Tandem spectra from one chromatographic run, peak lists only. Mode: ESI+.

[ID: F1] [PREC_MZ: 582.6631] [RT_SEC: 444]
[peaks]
547.4717:100%,
311.2607:31%,
337.2790:23%,
285.2417:20%,
549.5016:15%,
547.5436:12%,
565.5173:10%,
339.2843:9%,
565.4849:8%,
529.4889:7%,
59.0663:6%,
165.0959:6%,
565.4586:5%,
283.2169:5%

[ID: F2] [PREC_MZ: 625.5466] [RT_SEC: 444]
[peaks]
520.4437:100%,
408.3199:96%,
327.2538:62%,
328.2568:62%,
380.2870:47%,
548.4763:47%,
407.3172:46%,
379.2868:27%,
354.2724:21%,
353.2687:18%,
519.4407:17%,
59.0639:15%,
382.3006:9%,
492.4144:8%

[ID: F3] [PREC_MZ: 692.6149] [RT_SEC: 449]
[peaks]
692.6161:100%,
100.1134:40%,
577.5177:35%,
632.4657:23%,
319.1912:18%,
320.1982:17%,
551.3350:6%,
632.4340:6%,
375.2158:6%,
376.2300:5%,
495.2589:4%,
295.1951:4%,
322.2114:3%,
675.4858:3%

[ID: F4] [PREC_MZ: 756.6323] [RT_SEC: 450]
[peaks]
756.6239:100%,
483.3687:57%,
721.5977:38%,
551.5035:20%,
227.1309:11%,
739.6047:8%,
615.5658:7%,
700.5142:4%,
465.3634:4%,
482.3717:3%,
171.1055:3%,
393.2882:3%,
739.6377:2%,
364.2941:2%

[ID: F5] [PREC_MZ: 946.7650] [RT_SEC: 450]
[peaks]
946.7523:100%,
604.6016:35%,
928.7050:34%,
911.7291:16%,
877.7275:15%,
893.7195:12%,
629.4772:8%,
599.4993:7%,
264.2719:6%,
622.6127:6%,
617.5082:4%,
811.6403:4%,
631.5042:4%,
793.6358:4%

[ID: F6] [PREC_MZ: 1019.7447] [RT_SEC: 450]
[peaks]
1019.7474:100%,
723.0677:12%,
723.1061:8%,
723.5673:5%,
575.5156:5%,
337.2715:3%,
575.4980:2%,
984.7232:1%

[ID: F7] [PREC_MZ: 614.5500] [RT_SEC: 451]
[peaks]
579.5103:100%,
614.5503:65%,
339.2782:19%,
315.2795:18%,
340.2810:18%,
314.2798:15%,
316.2805:13%,
338.2755:9%,
577.5062:9%,
341.2860:8%,
313.2725:8%,
578.5182:8%,
317.2867:7%,
597.5388:6%

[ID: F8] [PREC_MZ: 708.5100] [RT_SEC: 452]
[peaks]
708.5106:100%,
663.4581:76%,
607.3907:29%,
551.3284:28%,
575.5025:27%,
495.2676:26%,
667.2426:13%,
435.3130:10%,
411.3153:5%,
383.1382:5%,
437.3127:5%,
439.2101:4%,
651.2032:4%,
88.1132:3%

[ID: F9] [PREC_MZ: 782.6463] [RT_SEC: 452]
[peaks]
782.6425:100%,
509.3840:45%,
747.6111:34%,
577.5201:26%,
483.3686:21%,
227.1278:12%,
491.3719:12%,
641.5814:12%,
390.3090:7%,
391.3130:6%,
765.6318:6%,
389.3037:4%,
393.2962:3%,
392.2925:3%

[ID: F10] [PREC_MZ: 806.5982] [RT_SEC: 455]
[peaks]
789.5876:100%,
533.3481:68%,
511.3618:62%,
573.4863:36%,
771.6006:22%,
491.3773:16%,
389.3007:16%,
665.5880:13%,
143.1525:12%,
507.3692:12%,
392.2918:11%,
261.2331:9%,
418.3144:9%,
509.3452:9%

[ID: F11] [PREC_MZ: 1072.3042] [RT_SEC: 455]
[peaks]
1072.3024:100%,
355.0695:16%,
371.1036:14%,
429.0901:13%,
445.1212:9%,
1037.2657:7%,
503.1106:5%,
281.0537:5%,
341.0146:4%,
1021.2311:2%,
577.1213:2%,
266.9984:2%,
415.0372:1%,
297.0839:1%

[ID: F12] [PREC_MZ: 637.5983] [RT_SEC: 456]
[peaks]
602.5210:100%,
340.2939:48%,
339.2907:45%,
338.2784:45%,
337.2748:42%,
620.5324:26%,
263.2385:3%,
601.5192:3%

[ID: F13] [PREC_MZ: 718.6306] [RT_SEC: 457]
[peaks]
718.6328:100%,
603.5358:23%,
100.1133:21%,
658.4773:18%,
577.5158:8%,
327.2872:7%,
319.1926:7%,
320.1996:6%,
392.2944:3%,
321.2085:2%,
184.0734:2%,
701.5271:2%,
341.3024:1%,
322.2163:1%

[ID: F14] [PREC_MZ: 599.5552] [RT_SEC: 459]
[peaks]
564.5062:100%,
340.2935:11%,
326.2764:10%,
300.2622:9%,
314.2782:8%,
339.2897:8%,
299.2581:8%,
325.2739:8%,
313.2738:7%,
582.5143:5%

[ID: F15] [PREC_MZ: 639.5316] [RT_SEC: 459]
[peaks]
604.5302:100%,
622.3125:23%,
622.5416:18%,
341.2953:16%,
340.2907:16%,
339.2840:15%,
338.2769:13%,
603.5268:10%,
342.2996:7%,
602.5315:7%,
337.2762:4%,
566.2581:4%,
562.4866:3%,
510.1816:3%

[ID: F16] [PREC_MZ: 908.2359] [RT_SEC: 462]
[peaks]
908.2354:100%,
854.7272:97%,
445.1131:21%,
371.0972:20%,
429.0860:20%,
355.0668:18%,
281.0524:14%,
341.0204:9%,
267.0020:7%,
317.2071:6%,
519.1400:6%,
547.4459:5%,
597.4936:4%,
872.6758:4%

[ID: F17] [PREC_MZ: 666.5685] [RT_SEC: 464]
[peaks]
621.3007:100%,
380.2920:74%,
649.5292:70%,
551.5091:65%,
631.5095:52%,
340.2933:38%,
649.5797:35%,
368.2946:26%,
367.2951:26%,
621.3316:26%,
369.2928:20%,
335.2624:19%,
631.5541:17%,
59.0657:13%

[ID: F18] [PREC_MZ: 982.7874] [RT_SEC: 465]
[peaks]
982.7833:100%,
413.2709:12%,
592.4972:8%,
414.2717:8%,
591.5046:5%,
577.5158:5%,
599.5001:3%,
575.5065:3%,
883.7028:3%,
964.6955:3%,
965.7266:3%,
651.5064:2%,
613.4825:2%,
495.3991:2%

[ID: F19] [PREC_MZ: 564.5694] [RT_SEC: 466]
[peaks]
564.5729:100%,
546.5637:31%,
266.2832:25%,
298.3079:11%,
284.2914:6%,
547.3907:4%,
415.3617:4%,
361.1895:4%,
547.5208:2%,
252.2725:2%,
151.0739:2%,
547.3612:2%,
547.3302:2%,
312.3256:1%

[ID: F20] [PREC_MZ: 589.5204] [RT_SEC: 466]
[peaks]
589.5231:100%,
554.5121:81%,
314.2774:36%,
315.2813:36%,
316.2840:20%,
313.2729:14%,
553.5167:8%,
572.5207:7%,
552.5103:7%

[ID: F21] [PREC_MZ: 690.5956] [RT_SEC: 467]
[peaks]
690.6007:100%,
575.5091:32%,
393.3370:10%,
337.2559:9%,
673.5069:7%,
338.2701:6%,
391.3326:5%,
655.5864:5%,
365.2982:5%,
673.5728:4%,
367.3242:3%,
608.4911:2%,
392.3145:1%

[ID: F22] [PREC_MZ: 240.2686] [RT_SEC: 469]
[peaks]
240.2702:100%,
195.1200:27%,
127.0864:25%,
157.1330:13%,
133.0864:12%,
85.0439:12%,
149.0246:10%,
69.0798:9%,
55.0555:9%,
171.0793:8%,
73.0336:6%,
177.0561:6%,
84.0845:5%,
139.0366:5%

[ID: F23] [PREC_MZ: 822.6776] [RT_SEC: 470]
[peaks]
822.6736:100%,
549.4138:25%,
523.3963:22%,
577.5169:18%,
787.6430:12%,
531.4045:7%,
805.6464:5%,
603.5359:4%,
549.4916:4%,
505.3827:3%,
211.1309:3%,
339.2887:3%,
578.5154:2%,
521.3783:2%

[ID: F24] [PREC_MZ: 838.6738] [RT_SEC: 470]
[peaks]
838.6694:100%,
577.5221:17%,
565.4058:13%,
539.3942:11%,
755.6126:7%,
653.5517:7%,
803.6539:6%,
803.6099:6%,
821.6329:5%,
785.6082:4%,
773.5464:4%,
785.6422:3%,
493.3950:3%,
491.3761:3%

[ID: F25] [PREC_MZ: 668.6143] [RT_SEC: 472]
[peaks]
385.2774:100%,
651.5354:20%,
74.0983:18%,
266.2833:16%,
633.5648:6%,
237.2267:3%,
119.0834:3%

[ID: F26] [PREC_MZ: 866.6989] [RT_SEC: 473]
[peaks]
866.7047:100%,
815.6746:18%,
521.4566:11%,
559.4363:11%,
849.6815:10%,
587.4647:10%,
523.4678:9%,
593.4397:8%,
691.5551:8%,
831.6873:6%,
575.4329:5%,
831.6548:5%,
621.4687:5%,
589.4667:4%

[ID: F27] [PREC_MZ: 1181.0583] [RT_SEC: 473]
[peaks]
612.5568:100%,
577.5168:88%,
551.5005:65%,
1181.0487:32%,
339.2900:29%,
313.2725:28%,
586.5432:26%,
595.5273:13%,
569.4277:5%,
309.2779:3%,
569.5210:3%

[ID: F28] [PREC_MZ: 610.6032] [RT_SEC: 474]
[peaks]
575.5005:100%,
337.2767:58%,
313.2754:50%,
339.2861:21%,
593.5037:19%,
311.2588:11%,
577.5208:6%,
266.9978:5%,
355.0631:3%

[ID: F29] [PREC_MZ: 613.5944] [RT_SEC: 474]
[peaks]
578.5192:100%,
340.2930:42%,
314.2774:37%,
313.2737:36%,
339.2892:34%,
596.5314:9%,
577.5176:4%

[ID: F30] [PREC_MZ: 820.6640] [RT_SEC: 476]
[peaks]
820.6546:100%,
547.3958:37%,
577.5189:21%,
521.3813:20%,
803.6227:4%,
785.6318:4%,
803.5845:4%,
803.6602:3%,
522.3882:3%,
551.5172:3%,
521.4567:3%,
523.3708:3%,
601.5101:3%,
549.4836:2%

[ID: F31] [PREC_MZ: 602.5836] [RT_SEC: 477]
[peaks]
602.5793:100%,
567.5265:28%,
262.2528:28%,
236.2366:11%,
584.5721:9%,
314.2781:7%,
264.2704:6%,
328.2921:6%,
329.2941:5%,
315.2755:5%,
313.2664:4%,
280.2613:4%,
327.2929:3%,
362.2681:3%

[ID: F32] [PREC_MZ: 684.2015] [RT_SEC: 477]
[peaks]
684.2002:100%,
429.0868:32%,
341.0169:26%,
355.0706:14%,
221.0841:7%,
281.0504:4%,
207.0314:4%,
266.9983:4%,
400.9850:4%,
147.0639:2%,
295.0995:2%,
324.9861:1%,
489.0537:1%,
445.1277:1%

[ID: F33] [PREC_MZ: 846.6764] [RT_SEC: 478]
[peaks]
846.6733:100%,
547.3986:24%,
661.6119:21%,
603.5289:11%,
573.4106:9%,
829.6379:5%,
519.4370:5%,
811.6442:4%,
549.4806:3%,
601.5206:3%,
666.6367:3%,
611.4624:3%,
829.6723:2%,
573.4906:2%

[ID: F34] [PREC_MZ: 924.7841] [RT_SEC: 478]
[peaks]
924.7774:100%,
855.7395:54%,
575.5007:23%,
491.3718:20%,
871.7319:20%,
633.5017:15%,
467.3710:14%,
747.6062:14%,
599.4999:11%,
615.4970:11%,
853.7271:10%,
453.3552:10%,
477.3560:9%,
889.7227:9%

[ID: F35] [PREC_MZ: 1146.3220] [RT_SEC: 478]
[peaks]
1146.3228:100%,
355.0705:14%,
371.0991:13%,
1111.2688:11%,
445.1181:10%,
429.0829:9%,
503.1050:6%,
341.0140:5%,
281.0488:5%,
1111.3165:3%,
429.1015:3%,
415.0463:2%,
266.9989:2%,
223.0669:1%

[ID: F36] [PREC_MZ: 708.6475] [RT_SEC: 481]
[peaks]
88.1143:100%,
88.0778:6%,
667.2368:5%,
691.5453:4%,
607.4078:4%,
603.6048:4%,
593.5207:4%,
409.3029:4%,
663.4450:3%,
626.5186:3%

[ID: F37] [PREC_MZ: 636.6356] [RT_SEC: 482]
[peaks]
636.6384:100%,
601.5225:84%,
337.2767:37%,
339.2895:34%,
59.0641:18%,
619.5263:18%,
335.2820:3%,
578.5803:3%

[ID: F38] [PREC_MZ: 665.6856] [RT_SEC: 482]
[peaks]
630.5529:100%,
648.5642:27%,
368.3249:22%,
338.2782:18%,
337.2739:18%,
340.2936:17%,
366.3097:17%,
367.3217:16%,
339.2901:15%,
365.3058:11%

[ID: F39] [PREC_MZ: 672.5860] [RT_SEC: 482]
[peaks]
655.5631:100%,
672.5781:77%,
387.2878:35%,
637.5568:26%,
313.2530:17%,
389.2978:13%,
295.2397:6%,
363.2801:6%,
388.2882:5%,
215.1806:3%

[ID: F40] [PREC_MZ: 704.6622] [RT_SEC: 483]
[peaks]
704.6648:100%,
517.4155:18%,
489.3964:13%,
520.4402:8%,
381.2948:7%,
59.0641:7%,
521.4509:6%,
405.3143:5%,
687.5701:5%,
407.3136:5%,
687.5391:4%,
461.3651:4%,
628.5994:3%,
644.5255:3%

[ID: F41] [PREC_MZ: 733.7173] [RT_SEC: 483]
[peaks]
733.7100:100%,
309.2778:67%,
88.1146:30%,
628.6050:22%,
272.1030:12%,
646.6207:11%,
477.3542:11%,
310.2912:10%,
313.2750:8%,
476.3425:8%,
177.1144:7%,
262.2531:7%,
610.5983:6%,
273.1084:5%

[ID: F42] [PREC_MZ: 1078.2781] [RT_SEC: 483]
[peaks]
1078.2799:100%,
309.2777:19%,
283.2625:9%,
1074.8221:3%,
309.2995:1%

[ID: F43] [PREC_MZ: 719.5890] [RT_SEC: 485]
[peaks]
719.5872:100%,
659.4728:11%,
59.0633:9%,
604.5359:8%,
375.2255:7%,
659.5013:5%,
321.2109:4%,
319.1994:4%,
59.0743:2%,
523.4637:2%,
637.5117:2%,
612.2586:1%,
310.2847:1%,
603.5330:1%

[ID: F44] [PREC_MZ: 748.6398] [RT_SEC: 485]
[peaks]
748.6331:100%,
88.1140:25%,
519.4501:15%,
519.4310:13%,
545.4666:12%,
517.4318:9%,
491.3999:7%,
449.3314:6%,
437.3595:5%,
520.4088:5%,
492.3887:5%,
731.5333:5%,
577.5298:4%,
547.5009:4%

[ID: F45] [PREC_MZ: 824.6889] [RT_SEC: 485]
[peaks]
824.6789:100%,
491.3729:35%,
789.6542:21%,
467.3725:18%,
549.4896:16%,
575.5034:16%,
551.4179:16%,
577.5169:7%,
533.4208:6%,
579.5275:5%,
807.6413:4%,
806.6874:3%,
493.3894:3%,
771.6202:3%

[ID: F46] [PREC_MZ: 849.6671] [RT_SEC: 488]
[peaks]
814.6648:100%,
798.6653:94%,
576.4268:84%,
520.4443:57%,
604.4629:57%,
519.4346:48%,
614.4821:47%,
832.6689:43%,
575.4287:42%,
522.4606:38%,
796.6523:35%,
632.4996:31%,
521.4568:28%,
831.6813:26%

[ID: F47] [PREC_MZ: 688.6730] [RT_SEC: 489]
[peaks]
341.3048:100%,
688.6638:45%,
671.5583:23%,
313.2534:17%,
653.5485:16%,
387.2863:15%,
295.2426:8%,
600.5004:7%,
369.3289:6%,
59.0661:5%,
285.2780:4%,
215.1719:4%,
653.5659:3%,
341.3354:3%

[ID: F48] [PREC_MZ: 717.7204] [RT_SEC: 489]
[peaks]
717.7245:100%,
88.1136:34%,
630.6155:21%,
602.5136:5%,
392.3103:5%,
632.5377:4%,
184.0674:4%,
715.4494:3%,
630.6536:3%,
576.5030:3%,
612.6085:3%,
266.2811:3%,
700.5685:2%,
700.5974:2%

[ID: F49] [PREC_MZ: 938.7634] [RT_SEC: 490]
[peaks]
938.7595:100%,
869.7154:15%,
577.5180:14%,
613.4807:3%,
493.3844:3%,
853.7189:2%,
920.7520:2%,
575.5003:2%,
467.3721:2%,
903.7200:2%,
605.4706:2%,
587.4652:2%,
631.4861:2%,
647.4863:2%

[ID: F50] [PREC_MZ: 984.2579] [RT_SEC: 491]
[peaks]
984.2568:100%,
371.1037:9%,
355.0712:9%,
356.0757:6%,
447.1154:5%,
373.0972:5%,
429.0806:4%,
281.0520:4%,
357.0696:4%,
431.0861:4%,
341.0113:4%,
445.1072:4%,
297.0785:3%,
372.1037:3%

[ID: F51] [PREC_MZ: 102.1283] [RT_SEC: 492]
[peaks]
102.1294:100%,
60.0480:57%,
60.0848:17%,
58.0686:11%,
74.0994:7%,
72.0809:3%

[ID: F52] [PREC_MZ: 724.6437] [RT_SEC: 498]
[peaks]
724.6392:100%,
88.1136:35%,
521.4526:23%,
577.5202:9%,
605.5532:4%,
493.4243:4%,
451.3324:4%,
425.3195:3%,
465.3882:3%,
468.3732:2%,
467.3724:1%,
439.3713:1%,
549.4751:1%,
507.4022:1%

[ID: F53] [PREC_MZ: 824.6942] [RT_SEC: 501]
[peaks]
824.6931:100%,
495.4398:49%,
589.4816:24%,
533.4199:22%,
561.4490:17%,
773.6630:16%,
789.6599:15%,
517.4255:8%,
277.2162:8%,
573.4865:8%,
771.6428:7%,
806.6827:7%,
261.2202:4%,
545.4600:4%

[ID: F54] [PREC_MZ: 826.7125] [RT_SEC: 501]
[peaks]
493.3877:100%,
467.3723:56%,
826.7030:46%,
577.5180:45%,
791.6702:33%,
808.7014:7%,
749.6264:5%,
496.4403:4%,
549.4821:4%,
497.4463:4%,
535.4310:3%

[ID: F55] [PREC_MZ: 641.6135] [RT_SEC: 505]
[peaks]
606.5529:100%,
342.3088:11%,
341.3056:10%,
340.2927:9%,
339.2896:8%

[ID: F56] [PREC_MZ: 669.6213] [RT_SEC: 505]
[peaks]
634.5784:100%,
494.4275:75%,
452.3801:57%,
369.3261:36%,
398.3335:34%,
493.4258:32%,
480.4118:29%,
397.3321:21%,
451.3786:20%,
424.3523:20%,
340.2946:19%,
370.2977:19%,
339.2866:17%,
522.4553:15%

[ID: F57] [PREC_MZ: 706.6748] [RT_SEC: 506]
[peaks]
409.3322:100%,
489.3949:55%,
519.4421:54%,
407.3162:44%,
435.3479:40%,
573.4887:40%,
601.5190:40%,
689.5678:21%,
491.4088:19%,
517.4267:19%,
463.3806:11%,
545.4559:7%,
263.2379:7%,
411.3480:6%

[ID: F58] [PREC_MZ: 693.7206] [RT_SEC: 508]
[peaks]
693.7225:100%,
88.1138:48%,
606.6166:18%,
658.5835:16%,
630.6205:12%,
676.5964:5%,
394.3414:4%,
588.6049:4%,
262.2523:4%,
340.2902:4%,
339.2873:3%,
393.3370:3%,
338.2737:2%,
648.6384:2%

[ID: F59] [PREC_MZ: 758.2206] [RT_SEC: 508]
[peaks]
758.2181:100%,
281.0501:21%,
503.1079:12%,
341.0176:9%,
429.0888:9%,
355.0694:6%,
415.0385:5%,
221.0842:4%,
739.6516:3%,
147.0655:3%,
326.9685:3%,
266.9977:1%,
207.0308:1%,
741.2064:1%

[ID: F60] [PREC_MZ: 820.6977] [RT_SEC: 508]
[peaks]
820.6904:100%,
521.4126:24%,
520.4052:13%,
547.4357:10%,
577.5173:7%,
575.5003:7%,
785.6685:6%,
519.4111:6%,
803.6611:6%,
605.5343:5%,
803.6298:5%,
523.4219:4%,
603.5398:3%,
549.4903:3%

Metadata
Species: Homo sapiens
Sample: treatment: vehicle control (untreated); method: positive ion mode; material: white adipose tissue
Data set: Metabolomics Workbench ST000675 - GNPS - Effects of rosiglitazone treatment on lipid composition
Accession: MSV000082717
